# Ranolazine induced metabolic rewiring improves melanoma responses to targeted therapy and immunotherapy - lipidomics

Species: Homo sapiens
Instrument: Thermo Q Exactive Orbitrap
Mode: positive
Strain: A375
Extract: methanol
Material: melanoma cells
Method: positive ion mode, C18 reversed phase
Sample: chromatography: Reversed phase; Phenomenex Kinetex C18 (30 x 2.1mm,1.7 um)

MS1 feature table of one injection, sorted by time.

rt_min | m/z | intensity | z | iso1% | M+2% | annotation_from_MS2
2.18 | 327.3260 | 1.4e6 | 1 | 27 | - |
2.18 | 345.3366 | 1.3e6 | 1 | 21 | - |
2.18 | 401.3415 | 1.2e6 | 1 | 30 | - |
2.18 | 494.3612 | 9.6e5 | 1 | 27 | - | LPE O-20:1, C25H52NO6P [M+H]+
2.18 | 742.6394 | 7.1e5 | 1 | 48 | - |
2.18 | 586.3748 | 4.9e5 | - | - | - |
2.18 | 628.1949 | 4.0e5 | 1 | 64 | 40 |
2.18 | 746.5956 | 4.0e5 | - | - | - |
2.18 | 394.2226 | 3.6e5 | 1 | 25 | - |
2.18 | 134.4865 | 3.5e5 | - | - | - |
2.20 | 783.6636 | 3.0e6 | 1 | 49 | 13 |
2.20 | 782.6669 | 7.3e5 | - | - | - |
2.24 | 149.0236 | 1.1e6 | - | - | - |
2.31 | 391.2843 | 3.3e7 | 1 | 27 | 3 |
2.31 | 413.2663 | 6.7e6 | 1 | 26 | - |
2.31 | 449.3377 | 5.6e6 | 1 | 28 | 4 |
2.31 | 279.1593 | 4.0e6 | 1 | 18 | - |
2.31 | 209.0810 | 2.8e6 | 1 | 13 | - |
2.31 | 191.0704 | 2.2e6 | 1 | 13 | - | C11H11O3+
2.31 | 478.3895 | 2.0e6 | 1 | 34 | - | C29H52NO4+
2.31 | 167.0340 | 1.5e6 | 1 | 8 | - |
2.31 | 429.2403 | 1.1e6 | 1 | 29 | 11 |
2.31 | 150.0268 | 7.4e5 | - | - | - |
2.31 | 385.2741 | 6.3e5 | - | - | - |
2.31 | 436.3421 | 4.4e5 | 1 | 36 | - |
2.31 | 771.5745 | 4.3e5 | - | - | - |
2.31 | 464.3737 | 3.5e5 | - | - | - |
2.33 | 371.3159 | 4.0e6 | 1 | 25 | 3 | Di(2-ethylhexyl) adipate, C22H42O4 [M+H]+
2.33 | 259.1906 | 4.3e5 | - | - | - |
2.33 | 388.3423 | 3.5e5 | - | - | - |
2.37 | 655.4318 | 7.4e7 | 1 | 43 | 10 |
2.37 | 614.4056 | 2.5e7 | 1 | 40 | 9 |
2.37 | 684.4835 | 3.4e6 | 1 | 45 | 12 |
2.37 | 597.3790 | 2.8e6 | 1 | 39 | 8 |
2.37 | 619.3611 | 1.2e6 | 1 | 45 | 9 |
2.37 | 714.4946 | 6.7e5 | 1 | 43 | - |
2.37 | 670.4683 | 6.6e5 | 1 | 42 | - |
2.37 | 635.3350 | 6.6e5 | 1 | 38 | - |
2.37 | 491.3369 | 5.8e5 | 1 | 27 | - |
2.37 | 628.4226 | 5.2e5 | 1 | 37 | - |
2.39 | 734.4970 | 3.7e5 | 1 | 36 | - | PS 32:1, C38H72NO10P [M+H]+
2.41 | 338.3419 | 3.7e6 | 1 | 24 | - | FA 22:1 amide, C22H43NO [M+H]+
2.41 | 149.0235 | 2.4e6 | - | - | - |
2.41 | 409.3291 | 1.6e6 | - | - | - |
2.41 | 387.3471 | 4.6e5 | - | - | - |
2.41 | 369.3367 | 3.4e5 | - | - | - |
2.43 | 760.5127 | 6.8e5 | 1 | 42 | - | PS 34:2, C40H74NO10P [M+H]+
2.43 | 599.5039 | 5.0e5 | - | - | - |
2.43 | 549.4880 | 4.5e5 | 1 | 37 | - |
2.43 | 876.5596 | 4.3e5 | - | - | - |
2.43 | 834.5282 | 4.0e5 | 1 | 73 | - |
2.45 | 625.5195 | 2.0e6 | 1 | 47 | - |
2.45 | 902.5754 | 1.9e6 | 1 | 54 | - |
2.45 | 885.5487 | 7.4e5 | 1 | 58 | - | C47H81O13P [M+H]+
2.45 | 575.5037 | 6.7e5 | 1 | 36 | - |
2.45 | 907.5308 | 3.7e5 | 1 | 58 | - | C47H81O13P [M+Na]+
2.48 | 717.5541 | 6.4e5 | 1 | 46 | - |
2.48 | 601.5196 | 4.8e5 | 1 | 44 | - |
2.48 | 786.5280 | 4.4e5 | 1 | 44 | - | PS 36:3, C42H76NO10P [M+H]+
2.50 | 132.1384 | 7.8e6 | 1 | 8 | - |
2.50 | 736.5124 | 4.9e5 | - | - | - |
2.50 | 613.5195 | 4.4e5 | - | - | - |
2.52 | 675.5438 | 6.5e6 | 1 | 41 | 9 | SM 32:1;O2, C37H75N2O6P [M+H]+
2.52 | 762.5280 | 5.4e6 | 1 | 45 | - | PS 34:1, C40H76NO10P [M+H]+
2.52 | 702.5076 | 6.1e5 | - | - | - | PC 30:2, C38H72NO8P [M+H]+
2.52 | 752.5205 | 4.7e5 | 1 | 46 | - | C40H76NNaO8P+
2.54 | 577.5193 | 4.3e6 | 1 | 40 | 9 | C37H69O4+
2.54 | 678.5071 | 3.3e6 | 1 | 40 | 9 | PC 28:0, C36H72NO8P [M+H]+
2.54 | 836.5438 | 2.4e6 | 1 | 50 | - |
2.54 | 766.5602 | 2.2e6 | 1 | 49 | - | PG 34:1, C40H77O10P [M+NH4]+
2.54 | 880.5905 | 5.4e5 | 1 | 53 | - |
2.56 | 683.4630 | 5.3e7 | 1 | 45 | 11 |
2.56 | 642.4366 | 1.6e7 | 1 | 43 | 10 | C38H60NO7+
2.56 | 701.5591 | 1.2e7 | 1 | 45 | 11 | SM 34:2;O2, C39H77N2O6P [M+H]+
2.56 | 627.5349 | 1.1e7 | 1 | 44 | - |
2.56 | 904.5907 | 1.0e7 | 1 | 52 | 18 |
2.56 | 887.5642 | 4.2e6 | 1 | 54 | 19 |
2.56 | 788.5436 | 3.6e6 | 1 | 46 | - |
2.56 | 712.5144 | 2.8e6 | 1 | 51 | - |
2.56 | 603.5350 | 1.5e6 | 1 | 42 | 9 | C39H72O5 [M+H-H2O]+
2.56 | 742.5251 | 1.5e6 | 1 | 48 | - |
2.56 | 625.4103 | 1.4e6 | 1 | 40 | - |
2.56 | 930.6058 | 7.4e5 | 1 | 51 | - |
2.56 | 749.5310 | 7.3e5 | - | - | - |
2.56 | 909.5465 | 6.7e5 | 1 | 50 | 30 |
2.56 | 698.4995 | 5.1e5 | 1 | 50 | - |
2.58 | 704.5224 | 7.9e6 | 1 | 43 | - |
2.58 | 689.5592 | 7.4e6 | 1 | 44 | 10 |
2.58 | 838.5587 | 4.6e6 | 1 | 53 | - |
2.58 | 776.5442 | 1.8e6 | 1 | 42 | 88 | PS 35:1, C41H78NO10P [M+H]+
2.58 | 728.5223 | 1.7e6 | 1 | 44 | - | PC 32:3, C40H74NO8P [M+H]+
2.58 | 653.5504 | 7.8e5 | 1 | 50 | - |
2.58 | 762.5752 | 5.5e5 | - | - | - |
2.60 | 692.5224 | 2.3e6 | 1 | 40 | 9 |
2.60 | 629.5504 | 2.1e6 | 1 | 43 | 10 |
2.60 | 814.5588 | 1.6e6 | 1 | 50 | - |
2.60 | 719.5699 | 1.6e6 | 1 | 41 | 12 | C39H79N2O7P [M+H]+
2.60 | 755.5408 | 1.4e6 | 1 | 43 | - |
2.60 | 1024.6779 | 1.1e6 | 1 | 62 | - |
2.60 | 842.5788 | 7.6e5 | 1 | 60 | 20 |
2.60 | 801.5522 | 7.4e5 | 1 | 75 | - |
2.60 | 591.5346 | 3.6e5 | 1 | 45 | - |
2.60 | 429.3726 | 3.6e5 | - | - | - |
2.62 | 730.5378 | 1.1e7 | 1 | 44 | - | PC 32:2, C40H76NO8P [M+H]+
2.62 | 804.5526 | 2.1e6 | 1 | 50 | - | PC 38:7, C46H78NO8P [M+H]+
2.62 | 664.5281 | 8.4e5 | 1 | 42 | - | PC O-28:0, C36H74NO7P [M+H]+
2.62 | 764.5426 | 7.5e5 | 1 | 45 | - |
2.62 | 447.3468 | 5.2e5 | 1 | 30 | - |
2.62 | 715.5745 | 4.4e5 | - | - | - | SM 35:2;O2, C40H79N2O6P [M+H]+
2.62 | 723.4870 | 3.3e5 | - | - | - |
2.65 | 790.5588 | 1.6e7 | 1 | 44 | 13 |
2.65 | 718.5376 | 5.4e6 | 1 | 46 | - |
2.65 | 830.5680 | 1.7e6 | 1 | 53 | - |
2.65 | 750.5652 | 8.4e5 | 1 | 43 | - |
2.65 | 812.5427 | 5.2e5 | 1 | 51 | - |
2.65 | 655.5656 | 4.6e5 | 1 | 40 | - |
2.65 | 932.6208 | 4.5e5 | 1 | 46 | - |
2.65 | 854.5678 | 4.0e5 | 1 | 63 | - | PC 42:10, C50H80NO8P [M+H]+
2.67 | 703.5746 | 7.4e7 | 1 | 44 | 11 |
2.67 | 756.5531 | 1.4e7 | 1 | 46 | - | PC 34:3, C42H78NO8P [M+H]+
2.67 | 780.5529 | 6.6e6 | 1 | 48 | - | PC 36:5, C44H78NO8P [M+H]+
2.67 | 814.6059 | 2.8e6 | 1 | 45 | - |
2.67 | 605.5499 | 1.7e6 | 1 | 46 | 9 | C39H74O5 [M+H-H2O]+
2.67 | 788.5907 | 1.7e6 | 1 | 48 | - |
2.67 | 840.5734 | 1.7e6 | 1 | 52 | - |
2.67 | 838.6059 | 1.3e6 | 1 | 46 | - |
2.67 | 761.6276 | 1.2e6 | - | - | - |
2.67 | 823.6525 | 9.4e5 | - | - | - |
2.67 | 725.5566 | 7.4e5 | 1 | 47 | - |
2.67 | 816.5731 | 7.0e5 | 1 | 53 | - |
2.67 | 737.5006 | 3.7e5 | - | - | - |
2.67 | 873.6682 | 3.6e5 | 1 | 52 | - |
2.69 | 706.5376 | 3.9e7 | 1 | 43 | 11 |
2.69 | 764.5905 | 6.8e6 | 1 | 45 | - |
2.69 | 744.5532 | 5.7e6 | 1 | 48 | - | C41H79NO8P+
2.69 | 776.5821 | 1.2e6 | 1 | 36 | - |
2.69 | 802.6058 | 1.0e6 | 1 | 45 | - |
2.71 | 754.5364 | 3.3e6 | - | - | - |
2.71 | 1438.0817 | 1.6e6 | 1 | 82 | 44 |
2.71 | 729.5901 | 1.4e6 | - | - | - |
2.71 | 856.5833 | 9.6e5 | 1 | 50 | - |
2.71 | 795.5703 | 8.8e5 | - | - | - |
2.71 | 738.5066 | 5.2e5 | 1 | 40 | - |
2.71 | 1462.0789 | 5.1e5 | 1 | 109 | - |
2.71 | 828.5498 | 3.7e5 | 1 | 44 | - |
2.71 | 678.5424 | 3.6e5 | - | - | - |
2.71 | 1435.1222 | 3.5e5 | 1 | 91 | - |
2.71 | 852.6214 | 3.3e5 | - | - | - |
2.73 | 732.5530 | 1.3e8 | 1 | 45 | - |
2.73 | 806.5684 | 2.3e7 | 1 | 48 | - |
2.73 | 782.5685 | 1.9e7 | 1 | 48 | - |
2.73 | 790.6060 | 1.9e7 | 1 | 47 | - |
2.73 | 770.5685 | 4.7e6 | 1 | 44 | - | C43H81NO8P+
2.73 | 1490.1142 | 4.5e6 | 1 | 85 | - |
2.73 | 1464.0984 | 4.2e6 | 1 | 85 | 44 |
2.73 | 864.6216 | 3.4e6 | 1 | 53 | - |
2.73 | 840.6214 | 2.8e6 | 1 | 51 | - |
2.73 | 717.5904 | 2.5e6 | - | - | - |
2.73 | 849.6681 | 2.5e6 | 1 | 52 | - |
2.73 | 764.5572 | 1.8e6 | 1 | 45 | - |
2.73 | 764.5215 | 1.5e6 | 1 | 47 | - |
2.73 | 706.5892 | 1.4e6 | 1 | 21 | - |
2.73 | 863.6835 | 1.4e6 | 1 | 48 | - |
2.73 | 820.5836 | 1.4e6 | 1 | 44 | - | C47H83NO8P+
2.73 | 1488.0965 | 7.6e5 | 1 | 98 | - |
2.73 | 828.6215 | 6.5e5 | 1 | 45 | - |
2.73 | 882.5998 | 6.2e5 | 1 | 55 | - | PC 44:10, C52H84NO8P [M+H]+
2.73 | 1452.0968 | 5.9e5 | 1 | 70 | - |
2.73 | 369.3512 | 4.1e5 | - | - | - |
2.73 | 1476.0987 | 3.8e5 | 1 | 101 | - |
2.73 | 714.5424 | 3.7e5 | 1 | 34 | - |
2.73 | 736.5609 | 3.3e5 | - | - | - |
2.75 | 758.5685 | 1.1e8 | 1 | 48 | - | PC 34:2, C42H80NO8P [M+H]+
2.75 | 816.6214 | 1.5e7 | 1 | 50 | - |
2.75 | 832.5839 | 1.4e7 | 1 | 55 | - |
2.75 | 720.5531 | 1.1e7 | 1 | 47 | 12 | PC 31:0, C39H78NO8P [M+H]+
2.75 | 890.6370 | 1.9e6 | 1 | 59 | - |
2.75 | 690.5426 | 1.6e6 | 1 | 49 | - |
2.75 | 875.6838 | 1.5e6 | 1 | 51 | - |
2.75 | 778.6068 | 1.4e6 | 1 | 49 | - |
2.75 | 1478.1131 | 9.2e5 | 1 | 80 | - |
2.75 | 889.6993 | 8.8e5 | - | - | - |
2.75 | 858.5983 | 6.7e5 | 1 | 56 | - | PC 42:8, C50H84NO8P [M+H]+
2.77 | 808.5833 | 2.6e7 | 1 | 51 | - |
2.77 | 842.6367 | 5.7e6 | 1 | 49 | - |
2.77 | 804.6214 | 3.9e6 | 1 | 53 | - |
2.77 | 866.6363 | 3.8e6 | 1 | 51 | 25 |
2.77 | 722.5116 | 3.4e6 | 1 | 48 | - | C41H73NO7P+
2.77 | 692.5582 | 3.3e6 | 1 | 44 | 10 | PC O-30:0, C38H78NO7P [M+H]+
2.77 | 844.6049 | 7.9e5 | 1 | 52 | - |
2.77 | 690.5067 | 6.9e5 | 1 | 43 | - |
2.79 | 784.5838 | 4.5e7 | 1 | 49 | - |
2.79 | 746.5686 | 3.5e7 | 1 | 46 | - |
2.79 | 834.5989 | 9.7e6 | 1 | 53 | - | C48H85NO8P+
2.79 | 716.5221 | 2.9e6 | 1 | 47 | - | C39H75NO8P+
2.79 | 716.5584 | 2.8e6 | 1 | 45 | - |
2.79 | 830.6370 | 2.2e6 | 1 | 48 | - |
2.79 | 790.5353 | 1.6e6 | 1 | 45 | - |
2.79 | 892.6509 | 1.3e6 | 1 | 58 | - |
2.79 | 740.5220 | 1.2e6 | 1 | 44 | - |
2.79 | 901.6992 | 5.0e5 | - | - | - |
2.81 | 734.5683 | 1.0e8 | 1 | 44 | 11 |
2.81 | 772.5840 | 2.0e7 | 1 | 48 | - | C43H82NO8P [M+H]+
2.81 | 792.6212 | 6.6e6 | 1 | 48 | - |
2.81 | 766.5372 | 6.1e6 | 1 | 53 | - | C43H77NO8P+
2.81 | 742.5373 | 3.6e6 | 1 | 47 | - | C41H77NO8P+
2.81 | 731.6058 | 3.5e6 | 1 | 45 | 10 |
2.81 | 766.5731 | 3.3e6 | 1 | 44 | - | PC O-36:5, C44H80NO7P [M+H]+
2.81 | 1468.1295 | 2.1e6 | 1 | 79 | - |
2.81 | 742.5738 | 2.0e6 | 1 | 45 | - |
2.81 | 1467.1170 | 1.2e6 | - | - | - |
2.81 | 822.5979 | 1.0e6 | 1 | 56 | - |
2.81 | 851.6833 | 7.3e5 | - | - | - |
2.81 | 816.5873 | 6.9e5 | 1 | 52 | - |
2.81 | 1480.1321 | 6.7e5 | 1 | 91 | - |
2.81 | 865.6974 | 4.8e5 | 1 | 48 | - |
2.81 | 850.6357 | 4.4e5 | 1 | 52 | - |
2.83 | 748.5283 | 6.1e6 | 1 | 48 | - |
2.83 | 792.5889 | 4.3e6 | 1 | 54 | - |
2.83 | 1494.1452 | 4.2e6 | 1 | 81 | 38 |
2.83 | 818.6032 | 2.3e6 | 1 | 46 | - |
2.83 | 1492.1292 | 1.9e6 | 1 | 85 | - |
2.83 | 736.5288 | 4.8e5 | 1 | 50 | - |
2.85 | 760.5841 | 2.7e8 | 1 | 46 | - | C42H82NO8P [M+H]+
2.85 | 724.5271 | 1.1e7 | 1 | 43 | 15 |
2.85 | 818.6372 | 1.0e7 | 1 | 51 | - |
2.85 | 794.6041 | 7.6e6 | 1 | 54 | - | PC O-38:5, C46H84NO7P [M+H]+
2.85 | 768.5888 | 4.0e6 | 1 | 52 | - |
2.85 | 774.5428 | 3.4e6 | 1 | 49 | - | C45H77NO7P+
2.85 | 798.5984 | 2.3e6 | 1 | 57 | - |
2.85 | 706.5730 | 1.2e6 | 1 | 43 | - |
2.85 | 877.6995 | 1.2e6 | 1 | 50 | - |
2.85 | 1484.1011 | 9.2e5 | 1 | 96 | 45 |
2.85 | 891.7145 | 7.1e5 | 1 | 65 | - |
2.85 | 190.1436 | 4.4e5 | - | - | - |
2.85 | 798.5413 | 4.2e5 | 1 | 52 | - |
2.88 | 786.5994 | 1.4e8 | 1 | 49 | - | C44H85NO8P+
2.88 | 750.5425 | 1.7e7 | 1 | 50 | - |
2.88 | 748.5835 | 1.4e7 | 1 | 44 | 11 |
2.88 | 810.5987 | 1.1e7 | 1 | 52 | - | PC 38:4, C46H84NO8P [M+H]+
2.88 | 718.5379 | 9.7e6 | 1 | 45 | - |
2.88 | 844.6528 | 6.7e6 | 1 | 48 | - |
2.88 | 700.5279 | 1.1e6 | 1 | 43 | - |
2.88 | 903.7155 | 8.3e5 | 1 | 48 | - |
2.88 | 860.6146 | 6.2e5 | 1 | 59 | - |
2.88 | 872.6382 | 6.2e5 | 1 | 49 | - | PS 42:2, C48H90NO10P [M+H]+
2.88 | 536.1652 | 6.1e5 | 1 | 29 | - |
2.88 | 806.6363 | 5.0e5 | 1 | 47 | - |
2.88 | 577.5179 | 4.6e5 | - | - | - |
2.88 | 917.7318 | 4.1e5 | 1 | 56 | - |
2.88 | 787.6791 | 4.0e5 | - | - | - |
2.88 | 847.6252 | 3.9e5 | 1 | 64 | 41 |
2.90 | 774.5995 | 3.2e7 | 1 | 47 | - |
2.90 | 744.5532 | 2.4e7 | 1 | 46 | - |
2.90 | 718.5741 | 1.5e7 | 1 | 48 | - |
2.90 | 836.6148 | 8.5e6 | 1 | 52 | - |
2.90 | 792.5525 | 5.5e6 | 1 | 52 | - |
2.90 | 132.1383 | 3.5e6 | - | - | - |
2.90 | 862.6312 | 1.7e6 | 1 | 54 | - | PC 42:6, C50H88NO8P [M+H]+
2.90 | 832.6520 | 1.7e6 | 1 | 45 | - |
2.90 | 762.5433 | 8.8e5 | 1 | 48 | - |
2.90 | 603.5344 | 8.4e5 | 1 | 45 | - |
2.90 | 824.6152 | 8.3e5 | 1 | 47 | - |
2.90 | 809.6507 | 7.0e5 | - | - | - |
2.90 | 894.6673 | 5.8e5 | 1 | 36 | - |
2.90 | 870.6674 | 5.6e5 | 1 | 49 | - |
2.90 | 1479.1482 | 5.1e5 | - | - | - |
2.90 | 688.5270 | 4.2e5 | - | - | - |
2.92 | 720.5892 | 2.3e7 | 1 | 43 | 11 | PC O-32:0, C40H82NO7P [M+H]+
2.92 | 744.5896 | 1.3e7 | 1 | 46 | - |
2.92 | 768.5526 | 1.2e7 | 1 | 51 | 25 |
2.92 | 812.6145 | 1.1e7 | 1 | 52 | - | PC 38:3, C46H86NO8P [M+H]+
2.92 | 800.6153 | 7.8e6 | 1 | 50 | - |
2.92 | 794.5674 | 6.6e6 | 1 | 50 | - | C45H81NO8P+
2.92 | 764.5578 | 2.4e6 | 1 | 51 | - |
2.92 | 738.5426 | 1.9e6 | 1 | 43 | - | PC O-34:5, C42H76NO7P [M+H]+
2.92 | 676.5277 | 1.4e6 | 1 | 42 | - |
2.92 | 538.5193 | 1.3e6 | - | - | - | Cer 34:1;O2, C34H67NO3 [M+H]+
2.92 | 520.5087 | 1.2e6 | - | - | - | Cer 34:1;O2, C34H67NO3 [M+H-H2O]+
2.92 | 1480.1695 | 7.9e5 | - | - | - |
2.92 | 778.6436 | 6.2e5 | - | - | - |
2.92 | 714.5429 | 4.5e5 | - | - | - |
2.92 | 1482.1745 | 3.7e5 | 1 | 57 | - |
2.94 | 746.6050 | 5.2e7 | 1 | 47 | - |
2.94 | 770.6048 | 5.1e6 | 1 | 45 | - |
2.94 | 804.6589 | 2.2e6 | 1 | 45 | - |
2.94 | 184.0733 | 1.9e6 | - | - | - | C5H15NO4P+
2.94 | 759.6358 | 1.2e6 | - | - | - |
2.94 | 760.6418 | 1.1e6 | 1 | 35 | - |
2.94 | 1497.1651 | 4.8e5 | - | - | - |
2.94 | 879.7098 | 4.2e5 | 1 | 42 | - |
2.94 | 1462.1179 | 4.1e5 | - | - | - |
2.94 | 1464.1347 | 3.8e5 | - | - | - |
2.96 | 762.5979 | 8.9e7 | 1 | 43 | 11 |
2.96 | 702.5430 | 9.0e6 | 1 | 42 | - | C39H77NO7P+
2.96 | 772.6209 | 8.5e6 | 1 | 48 | - |
2.96 | 776.5582 | 7.5e6 | 1 | 50 | - |
2.96 | 796.6200 | 4.9e6 | 1 | 54 | - |
2.96 | 838.6302 | 4.1e6 | 1 | 47 | - |
2.96 | 785.6524 | 3.5e6 | 1 | 53 | - |
2.96 | 820.6182 | 3.4e6 | 1 | 53 | - |
2.96 | 820.6523 | 3.0e6 | 1 | 47 | - |
2.96 | 826.6294 | 6.4e5 | 1 | 58 | - |
2.96 | 830.6761 | 4.4e5 | - | - | - |
2.98 | 788.6146 | 9.7e7 | 1 | 47 | 13 |
2.98 | 752.5585 | 1.5e7 | 1 | 47 | 17 |
2.98 | 814.6308 | 1.5e7 | 1 | 53 | - |
2.98 | 778.5736 | 1.4e7 | 1 | 46 | - |
2.98 | 811.6676 | 8.9e6 | 1 | 51 | - | SM 42:3;O2, C47H91N2O6P [M+H]+
2.98 | 846.6684 | 4.9e6 | 1 | 52 | 14 |
2.98 | 728.5586 | 3.8e6 | 1 | 45 | - |
2.98 | 537.5355 | 3.6e6 | 1 | 37 | 5 |
2.98 | 822.6338 | 3.5e6 | 1 | 52 | - |
2.98 | 734.6042 | 3.0e6 | 1 | 38 | 10 |
2.98 | 758.6045 | 1.6e6 | 1 | 40 | - |
2.98 | 864.6476 | 1.4e6 | 1 | 59 | - | PC 42:5, C50H90NO8P [M+H]+
2.98 | 595.5883 | 1.2e6 | 1 | 39 | - |
2.98 | 874.6530 | 1.0e6 | - | - | - | PS 42:1, C48H92NO10P [M+H]+
2.98 | 872.6836 | 1.0e6 | 1 | 53 | - |
2.98 | 740.5559 | 4.2e5 | 1 | 40 | - |
2.98 | 610.1841 | 3.8e5 | 1 | 41 | - |
2.98 | 905.7312 | 3.6e5 | 1 | 63 | - |
2.98 | 852.6535 | 3.4e5 | 1 | 64 | - |
3.00 | 746.5695 | 2.6e7 | 1 | 44 | - |
3.00 | 776.6135 | 4.4e6 | 1 | 43 | - |
3.00 | 799.6689 | 3.3e6 | 1 | 59 | - | SM 41:2;O2, C46H91N2O6P [M+H]+
3.00 | 796.5833 | 3.0e6 | 1 | 55 | - |
3.00 | 1134.7876 | 1.5e6 | 1 | 72 | - |
3.00 | 605.5496 | 8.9e5 | 1 | 46 | - | C39H73O4+
3.00 | 773.6530 | 5.1e5 | - | - | - |
3.02 | 802.6310 | 4.0e6 | 1 | 51 | - | PC 37:1, C45H88NO8P [M+H]+
3.02 | 840.6456 | 1.9e6 | 1 | 51 | - |
3.02 | 660.5782 | 5.3e5 | 1 | 40 | - | C38H78NO7+
3.02 | 890.6645 | 3.6e5 | 1 | 44 | - |
3.04 | 748.6199 | 1.8e7 | 1 | 43 | 11 |
3.04 | 774.6362 | 7.1e6 | 1 | 46 | - | C44H88NO7P [M+H]+
3.04 | 704.5570 | 2.3e6 | 1 | 44 | - |
3.04 | 824.6511 | 1.8e6 | 1 | 45 | - |
3.04 | 866.6635 | 1.0e6 | 1 | 54 | - |
3.04 | 584.5250 | 9.4e5 | - | - | - | DG 32:1, C35H66O5 [M+NH4]+
3.04 | 806.6707 | 8.6e5 | 1 | 56 | - |
3.04 | 972.7335 | 6.7e5 | - | - | - |
3.04 | 832.6914 | 4.2e5 | - | - | - |
3.06 | 813.6836 | 3.8e7 | 1 | 52 | - | SM 42:2;O2, C47H93N2O6P [M+H]+
3.06 | 663.4537 | 1.1e7 | 1 | 43 | 12 |
3.06 | 721.5068 | 1.0e7 | 1 | 49 | 14 |
3.06 | 787.6675 | 7.4e6 | 1 | 48 | 13 |
3.06 | 780.5924 | 6.5e6 | 1 | 47 | 20 |
3.06 | 730.5742 | 5.3e6 | 1 | 42 | - |
3.06 | 791.6293 | 2.7e6 | - | - | - |
3.06 | 680.4803 | 2.5e6 | 1 | 41 | - |
3.06 | 610.5410 | 1.2e6 | 1 | 52 | 12 |
3.06 | 804.5895 | 6.4e5 | 1 | 45 | - |
3.06 | 848.6511 | 5.2e5 | 1 | 60 | - |
3.06 | 835.6675 | 4.8e5 | 1 | 37 | - |
3.08 | 816.6457 | 5.7e6 | 1 | 49 | - | PC 38:1, C46H90NO8P [M+H]+
3.08 | 565.5669 | 4.5e6 | 1 | 41 | 6 |
3.08 | 842.6632 | 3.1e6 | 1 | 52 | - | PC 40:2, C48H92NO8P [M+H]+
3.08 | 623.6199 | 2.7e6 | 1 | 38 | - |
3.08 | 1136.8017 | 2.0e6 | 1 | 65 | 25 |
3.08 | 806.6049 | 1.1e6 | 1 | 59 | - | C47H85NO7P+
3.08 | 756.5887 | 9.2e5 | 1 | 49 | - |
3.08 | 636.5564 | 8.9e5 | 1 | 46 | - |
3.08 | 660.5553 | 6.8e5 | 1 | 45 | - |
3.08 | 850.6681 | 6.4e5 | 1 | 66 | - | PC O-42:5, C50H92NO7P [M+H]+
3.08 | 839.6997 | 4.9e5 | 1 | 47 | - |
3.08 | 598.5410 | 4.9e5 | 1 | 36 | - | DG 33:1, C36H68O5 [M+NH4]+
3.10 | 801.6847 | 3.7e6 | 1 | 50 | 22 |
3.10 | 810.6815 | 1.5e6 | - | - | - |
3.10 | 827.7016 | 1.4e6 | - | - | - |
3.10 | 868.6790 | 1.1e6 | 1 | 54 | - | PC 42:3, C50H94NO8P [M+H]+
3.10 | 653.5708 | 6.5e5 | - | - | - |
3.10 | 624.5566 | 4.4e5 | - | - | - |
3.10 | 892.6787 | 3.8e5 | 1 | 66 | - |
3.12 | 612.5566 | 5.6e6 | 1 | 43 | - |
3.12 | 551.5037 | 4.9e6 | 1 | 42 | 9 | C35H67O4+
3.12 | 586.5409 | 3.9e6 | 1 | 41 | 8 | DG 32:0, C35H68O5 [M+NH4]+
3.12 | 688.6093 | 1.1e6 | 1 | 44 | - |
3.12 | 974.7494 | 9.2e5 | 1 | 62 | 21 |
3.12 | 591.4967 | 3.4e5 | - | - | - |
3.12 | 686.5725 | 3.4e5 | 1 | 57 | - |
3.14 | 815.6987 | 1.8e7 | 1 | 51 | 14 |
3.14 | 662.5721 | 8.0e6 | 1 | 47 | - |
3.14 | 638.5723 | 3.6e6 | 1 | 44 | - |
3.14 | 776.6520 | 2.4e6 | 1 | 47 | - |
3.14 | 802.6687 | 1.4e6 | 1 | 58 | - |
3.14 | 339.2896 | 1.3e6 | 1 | 24 | - |
3.14 | 808.6209 | 6.3e5 | 1 | 57 | - |
3.14 | 627.5354 | 4.7e5 | 1 | 37 | - |
3.14 | 837.6819 | 3.8e5 | - | - | - |
3.14 | 856.6788 | 3.8e5 | 1 | 53 | - | C49H95NO8P+
3.14 | 894.6946 | 3.6e5 | 1 | 54 | - | PC 44:4, C52H96NO8P [M+H]+
3.14 | 667.5273 | 3.4e5 | - | - | - |
3.16 | 844.6796 | 2.3e6 | 1 | 49 | - | PC 40:1, C48H94NO8P [M+H]+
3.16 | 646.6138 | 9.4e5 | - | - | - |
3.16 | 841.7155 | 7.9e5 | 1 | 46 | - |
3.16 | 645.5447 | 6.3e5 | 1 | 48 | - |
3.16 | 626.5721 | 5.9e5 | 1 | 52 | - | C38H76NO5+
3.16 | 852.6835 | 4.8e5 | 1 | 55 | - |
3.16 | 828.6856 | 4.8e5 | - | - | - |
